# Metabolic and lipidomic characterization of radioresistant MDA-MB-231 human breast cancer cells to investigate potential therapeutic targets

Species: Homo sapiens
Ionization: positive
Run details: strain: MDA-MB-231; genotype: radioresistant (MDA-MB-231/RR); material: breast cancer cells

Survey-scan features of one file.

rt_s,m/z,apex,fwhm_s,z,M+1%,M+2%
106,821.7,2.5e4,10,-,-,-
106,686.3,2.3e4,1,-,-,-
106,480.7,2.2e4,3,-,-,-
106,777.3,2.1e4,10,-,-,-
106,774.7,3.2e4,12,-,-,-
106,1008.7,3.0e4,6,-,-,-
106,766.4,2.7e4,2,-,-,-
106,581.5,2.2e4,2,-,-,-
106,564.2,3.2e4,7,-,-,-
106,598.0,2.7e4,3,-,-,-
106,811.8,2.1e4,9,-,-,-
106,808.5,2.5e4,6,-,-,-
106,480.6,2.2e4,2,-,-,-
106,1037.3,2.0e4,2,-,-,-
106,815.0,3.4e4,10,-,-,-
106,532.4,3.0e4,2,-,-,-
106,614.6,3.0e4,5,-,-,-
106,806.5,2.5e4,10,-,-,-
106,826.3,2.4e4,4,-,-,-
106,851.4,2.3e4,1,-,-,-
106,563.4,4.3e4,0,-,-,-
106,613.0,3.8e4,7,-,-,-
106,613.6,2.6e4,1,1,53,-
107,817.2,3.7e4,9,-,-,-
107,791.8,2.4e4,1,-,-,-
107,643.2,2.1e4,1,-,-,-
107,628.3,2.0e4,5,-,-,-
107,642.0,2.2e4,13,-,-,-
107,596.2,2.2e4,1,-,-,-
107,825.6,2.1e4,5,1,84,-
107,944.1,2.0e4,8,-,-,-
107,576.8,3.8e4,7,-,-,-
107,624.9,3.4e4,5,1,65,-
107,703.4,2.8e4,4,-,-,-
107,733.1,2.3e4,1,-,-,-
107,1038.4,2.2e4,5,-,-,-
107,823.8,2.0e4,1,-,-,-
107,633.0,2.0e4,7,-,-,-
107,782.5,4.0e4,3,-,-,-
107,734.5,3.1e4,4,-,-,-
